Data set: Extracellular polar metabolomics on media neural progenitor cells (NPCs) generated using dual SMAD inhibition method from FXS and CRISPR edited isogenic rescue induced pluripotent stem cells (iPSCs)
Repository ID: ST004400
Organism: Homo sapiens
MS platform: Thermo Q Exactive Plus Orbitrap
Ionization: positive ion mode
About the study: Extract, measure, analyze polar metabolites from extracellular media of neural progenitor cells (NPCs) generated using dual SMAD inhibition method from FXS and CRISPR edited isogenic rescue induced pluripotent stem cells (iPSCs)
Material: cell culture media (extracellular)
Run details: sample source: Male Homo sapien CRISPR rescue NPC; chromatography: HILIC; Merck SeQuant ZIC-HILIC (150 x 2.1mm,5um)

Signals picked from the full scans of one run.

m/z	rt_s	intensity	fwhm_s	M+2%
278.995	723	4.6e4	33	-
117.066	723	3.9e4	20	-
133.133	723	3.8e4	14	-
115.050	723	3.5e4	42	-
89.060	724	5.5e4	117	-
317.934	724	4.4e4	12	-
140.021	724	4.2e4	7	-
279.101	724	3.4e4	26	-
143.048	724	3.3e4	22	-
116.118	726	3.9e4	19	-
335.944	727	5.0e4	74	-
147.055	727	3.6e4	17	-
256.983	729	6.5e4	92	-
100.051	729	5.0e4	59	-
87.044	729	4.2e4	25	-
313.175	729	3.6e4	32	-
178.072	729	3.3e4	10	-
149.023	730	3.4e5	255	-
91.055	730	1.1e5	41	-
105.106	730	9.3e4	56	-
375.937	730	8.3e4	78	-
75.056	730	5.7e4	159	-
278.903	730	5.5e4	80	-
215.102	730	3.6e4	32	-
157.028	732	3.9e4	23	-
237.196	733	3.7e4	10	-
196.116	734	5.4e4	12	-
278.247	734	5.0e4	7	-
168.138	734	4.3e4	49	-
193.122	734	4.1e4	23	-
200.139	734	3.9e4	48	-
167.101	734	2.9e4	10	-
118.082	736	9.7e4	85	-
133.101	736	3.8e4	14	-
163.075	736	3.2e4	16	-
123.051	737	3.8e4	41	-
95.086	737	3.4e4	13	-
97.040	739	4.9e4	26	-
240.142	739	4.2e4	12	-
169.097	740	1.0e5	6	-
273.141	740	1.0e5	14	-
140.069	740	7.8e4	27	-
237.163	740	5.7e4	87	-
103.087	740	5.4e4	149	-
87.056	740	4.7e4	113	-
147.068	740	4.0e4	7	-
156.042	742	3.1e5	103	-
91.054	742	8.5e4	7	-
326.228	742	5.4e4	58	-
127.050	742	5.1e4	13	-
179.081	742	3.9e4	40	-
192.098	742	3.6e4	10	-
198.079	743	6.8e4	10	-
115.095	743	5.5e4	75	-
266.207	743	5.4e4	7	-
128.107	743	5.2e4	81	-
105.115	743	4.8e4	12	-
201.160	743	4.1e4	26	-
234.133	745	4.4e5	17	-
198.112	745	2.4e5	22	-
345.036	745	5.1e4	9	-
328.207	745	4.4e4	23	-
269.211	745	4.4e4	71	-
215.139	746	3.4e5	19	-
216.123	746	7.4e4	23	-
128.090	746	5.5e4	88	-
105.111	746	5.0e4	25	-
83.086	746	4.4e4	74	-
152.107	746	3.6e4	16	-
462.247	747	1.9e5	13	-
298.197	747	1.8e5	36	-
413.163	747	1.4e5	16	-
130.081	747	1.1e5	6	-
252.157	747	8.2e4	13	-
306.217	747	6.5e4	9	-
385.028	747	6.0e4	23	-
150.091	747	5.8e4	19	-
130.134	747	4.5e4	30	-
280.186	749	3.7e5	27	-
147.106	749	1.6e5	12	-
282.202	749	1.6e5	172	-
316.189	749	1.2e5	19	-
209.074	749	1.1e5	35	-
225.052	749	6.6e4	27	-
204.087	749	5.9e4	61	-
182.092	749	4.8e4	32	-
128.143	749	4.4e4	72	-
246.133	749	4.2e4	9	-
169.094	750	4.5e5	17	-
234.077	750	4.1e5	29	-
358.200	750	3.2e5	14	-
250.051	750	2.8e5	29	-
137.071	750	2.3e5	36	-
312.212	750	2.1e5	139	-
226.086	750	1.8e5	29	-
238.175	750	1.4e5	40	-
337.169	750	1.4e5	19	-
82.066	750	1.3e5	26	-
91.054	750	1.2e5	23	-
277.061	750	8.8e4	29	-
214.099	750	7.8e4	27	-
358.217	750	7.7e4	20	-
176.139	750	6.9e4	40	-
213.171	750	6.7e4	79	-
163.123	750	5.5e4	12	-
285.069	750	5.4e4	25	-
304.186	750	5.0e4	118	-
85.065	750	4.6e4	12	-
383.217	750	4.4e4	10	-
206.066	750	4.3e4	48	-
213.094	750	4.2e4	16	-
202.155	750	4.1e4	26	-
85.078	750	3.8e4	12	-
315.187	752	2.1e5	20	-
112.076	752	1.9e5	26	-
173.128	752	1.1e5	35	-
293.218	752	8.9e4	14	-
267.112	752	8.4e4	26	-
251.135	752	8.2e4	23	-
225.123	752	6.7e4	33	-
212.105	752	6.4e4	25	-
477.270	752	6.0e4	13	-
168.102	752	5.0e4	40	-
365.239	752	4.3e4	7	-
331.165	753	1.4e5	17	-
359.163	753	1.2e5	20	-
481.016	753	7.7e4	27	-
225.090	753	6.0e4	16	-
156.102	753	5.8e4	52	-
195.134	753	5.8e4	40	-
178.072	753	4.8e4	23	-
313.175	753	3.5e4	14	-
210.108	755	2.1e5	26	-
101.108	755	1.4e5	30	-
217.166	755	5.3e4	25	-
215.102	755	4.7e4	14	-
459.302	755	4.6e4	16	-
249.102	755	4.1e4	13	-
201.159	755	3.6e4	14	-
363.046	756	1.9e5	30	-
250.176	756	1.1e5	27	-
255.155	756	9.9e4	40	-
149.117	756	9.2e4	19	-
353.146	756	8.5e4	19	-
267.058	756	6.0e4	25	-
208.165	756	5.5e4	62	-
181.133	756	4.6e4	17	-
126.128	756	4.4e4	23	-
130.082	758	9.0e4	7	-
435.146	758	7.3e4	16	-
103.123	758	7.3e4	53	-
211.144	758	6.9e4	30	-
188.091	758	4.9e4	27	-
210.113	758	4.4e4	7	-
179.154	759	2.1e5	20	-
192.102	759	1.7e5	42	-
225.144	759	7.5e4	49	-
231.069	759	5.6e4	29	-
185.165	759	5.4e4	9	-
152.082	759	5.4e4	25	-
209.092	759	4.7e4	25	-
231.181	760	8.4e4	33	-
87.056	760	5.7e4	14	-
209.128	760	5.2e4	33	-
248.196	763	6.6e4	113	-
452.880	763	5.4e4	19	-
192.138	763	5.3e4	27	-
126.103	765	3.4e5	14	-
182.129	765	6.5e4	19	-
383.217	765	4.6e4	27	-
184.108	765	4.2e4	23	-
206.102	765	4.2e4	9	-
203.006	765	4.1e4	9	-
502.998	765	3.6e4	9	-
168.138	766	4.6e4	26	-
351.937	768	5.3e4	16	-
178.086	768	4.2e4	13	-
180.138	768	3.8e4	19	-
279.093	769	1.1e5	56	-
198.079	769	6.2e4	17	-
164.118	769	4.5e4	9	-
191.081	769	4.3e4	10	-
122.096	769	4.0e4	20	-
164.107	769	3.7e4	9	-
105.107	771	8.1e4	14	-
417.376	771	6.4e4	95	-
150.112	771	5.8e4	48	-
120.066	771	5.6e4	24	-
257.113	771	5.4e4	20	-
210.112	771	5.1e4	124	-
128.082	771	4.4e4	16	-
95.086	772	4.5e4	25	-
147.068	772	3.8e4	10	-
151.061	773	6.7e4	162	-
317.059	773	5.4e4	10	-
202.107	775	6.9e4	23	-
182.081	775	6.8e4	173	-
269.211	775	5.4e4	17	-
247.176	776	1.3e5	16	-
509.022	776	7.9e4	33	-
194.092	776	6.1e4	10	-
149.095	776	5.5e4	19	-
105.045	776	4.5e4	22	-
175.103	778	1.7e5	14	-
372.216	778	1.2e5	16	-
213.074	778	1.0e5	24	-
179.990	778	7.7e4	52	-
182.023	778	5.9e4	48	-
148.144	778	5.2e4	46	-
272.185	778	4.9e4	45	-
175.131	779	1.9e5	27	-
523.342	779	8.4e4	11	-
208.165	779	6.7e4	68	-
169.133	779	6.3e4	32	-
173.176	779	5.4e4	17	-
201.160	781	6.6e4	22	-
171.153	781	5.2e4	14	-
105.115	781	4.6e4	6	-
213.094	781	4.1e4	14	-
179.090	782	2.7e5	20	-
254.092	782	2.3e5	27	-
253.096	782	1.8e5	24	-
567.306	782	7.2e4	13	-
583.270	782	4.6e4	10	-
387.177	783	8.9e4	14	-
313.075	783	8.8e4	17	-
191.186	785	2.3e5	104	-
175.095	785	1.7e5	19	-
175.140	785	1.0e5	13	-
237.081	785	9.7e4	24	-
180.074	785	7.9e4	23	-
201.135	785	6.7e4	19	-
83.086	785	5.8e4	39	-
238.114	786	2.4e5	29	-
393.194	786	2.1e5	20	-
391.052	786	1.7e5	33	-
292.197	786	1.7e5	29	-
371.199	786	1.6e5	16	-
131.101	786	1.4e5	35	-
91.055	786	1.2e5	24	-
415.176	786	9.8e4	13	-
117.074	786	8.7e4	37	-
393.181	786	6.7e4	22	-
208.133	786	5.7e4	24	-
116.082	786	5.5e4	33	-
250.176	786	5.2e4	98	-
184.144	786	4.9e4	19	-
163.086	786	3.7e4	12	-
130.123	786	3.5e4	11	-
175.143	788	2.6e5	17	-
175.097	788	1.5e5	11	-
175.192	788	1.2e5	23	-
409.158	788	6.2e4	19	-
71.069	788	5.8e4	186	-
231.181	788	5.6e4	27	-
105.074	789	5.9e4	72	-
326.228	789	5.2e4	32	-
105.045	789	5.0e4	148	-
114.103	791	4.3e5	7	-
219.082	791	3.3e5	33	-
131.129	791	3.1e5	40	-
101.060	791	4.9e4	30	-
112.039	792	4.3e4	12	-
147.092	792	4.1e4	9	-
132.089	792	3.8e4	17	-
292.186	794	1.9e5	74	-
248.196	794	5.8e4	43	-
249.101	794	3.4e4	10	-
103.123	795	4.8e4	156	-
145.108	795	4.6e4	13	-
139.098	795	4.2e4	9	-
150.102	795	4.0e4	19	-
209.092	795	3.5e4	12	-
96.081	796	3.8e5	213	-
119.086	796	1.2e5	231	-
180.138	796	4.6e4	65	-
127.050	796	4.2e4	23	-
175.087	796	4.1e4	9	-
171.076	798	5.8e4	25	-
148.108	798	5.6e4	87	-
210.133	798	3.1e4	10	-
91.055	799	1.0e5	14	-
118.082	799	7.4e4	16	-
182.081	799	6.3e4	182	-
257.113	799	4.5e4	13	-
171.138	799	4.1e4	13	-
75.058	799	4.0e4	7	-
157.028	799	3.9e4	35	-
203.223	801	6.8e4	156	-
122.096	801	4.8e4	23	-
163.144	801	4.1e4	30	-
113.090	802	1.8e5	40	-
193.122	804	3.5e4	14	-
268.089	804	3.4e4	19	-
213.094	804	3.3e4	26	-
206.140	805	8.4e4	27	-
229.166	807	3.2e5	39	-
154.109	807	1.7e5	29	-
153.113	807	3.7e4	7	-
304.186	807	3.6e4	9	-
128.082	808	8.3e4	32	-
192.113	808	5.1e4	6	-
91.054	809	9.0e4	6	-
113.084	809	5.9e4	19	-
142.134	809	5.3e4	108	-
185.165	809	4.4e4	23	-
197.008	809	3.6e4	22	-
178.072	809	3.4e4	9	-
201.160	809	3.1e4	10	-
118.082	811	7.6e4	16	-
172.112	811	5.8e4	52	-
221.139	811	4.3e4	17	-
365.206	811	4.1e4	10	-
195.088	811	3.8e4	16	-
221.074	811	3.6e4	9	-
197.092	812	4.9e4	16	-
123.060	812	4.8e4	13	-
150.091	812	4.5e4	27	-
317.934	812	4.2e4	23	-
278.995	812	4.1e4	90	-
122.077	812	4.0e4	7	-
278.247	812	4.0e4	27	-
136.067	812	3.5e4	26	-
91.054	814	9.2e4	6	-
142.050	814	5.3e4	36	-
198.079	814	4.6e4	17	-
132.113	814	3.2e4	12	-
126.103	815	3.0e5	38	-
126.128	815	4.6e4	23	-
71.061	815	3.7e4	25	-
188.129	815	3.6e4	16	-
149.082	815	3.6e4	23	-
346.981	817	4.1e4	29	-
75.058	817	3.4e4	20	-
215.102	818	4.8e4	17	-
191.081	818	3.9e4	13	-
123.060	820	4.6e4	12	-
147.084	820	3.3e4	23	-
194.092	821	5.0e4	42	-
225.144	821	4.8e4	29	-
171.076	822	3.5e4	16	-
278.903	824	4.6e4	82	-
124.112	824	4.1e4	17	-
239.106	825	4.3e5	6	-
197.128	825	5.8e4	149	-
160.116	825	3.8e4	14	-
375.013	825	3.6e4	14	-
122.060	825	3.6e4	45	-
170.117	825	3.5e4	9	-
178.086	825	3.1e4	7	-
91.054	827	9.2e4	10	-
87.044	827	4.1e4	26	-
293.934	827	4.1e4	36	-
182.129	828	5.7e4	114	-
285.180	828	2.8e4	13	-
187.144	830	1.1e5	19	-
174.149	830	4.8e4	19	-
148.144	830	4.5e4	32	-
140.959	830	4.4e4	29	-
137.107	830	4.0e4	38	-
192.113	830	4.0e4	13	-
178.072	830	3.9e4	9	-
209.092	830	3.6e4	14	-
150.055	830	3.2e4	25	-
165.067	831	4.3e4	38	-
115.050	831	4.2e4	38	-
200.092	831	3.6e4	20	-
185.128	833	6.2e4	321	-
74.099	833	5.9e4	14	-
178.035	833	4.8e4	43	-
145.049	833	3.3e4	19	-
206.067	834	3.9e4	25	-
164.070	834	3.6e4	38	-
109.101	834	3.5e4	33	-
107.070	835	3.1e4	16	-
118.082	837	7.4e4	43	-
365.207	837	3.2e4	19	-
136.950	838	2.8e4	12	-
257.113	840	4.7e4	46	-
162.929	840	2.8e4	12	-
231.181	841	4.8e4	120	-
133.086	841	3.4e4	9	-
178.086	841	3.4e4	16	-
81.070	841	3.4e4	20	-
184.108	843	6.2e4	126	-
192.098	843	3.5e4	9	-
205.086	843	3.5e4	35	-
91.054	844	9.5e4	19	-
142.050	844	4.9e4	41	-
148.060	844	4.8e4	7	-
117.066	844	4.3e4	38	-
414.876	844	3.3e4	22	-
83.086	846	4.1e4	39	-
147.055	846	3.8e4	29	-
140.021	846	3.2e4	13	-
164.082	847	3.6e4	16	-
149.096	847	3.5e4	14	-
313.933	847	3.4e4	36	-
105.115	847	3.3e4	17	-
195.134	847	3.3e4	9	-
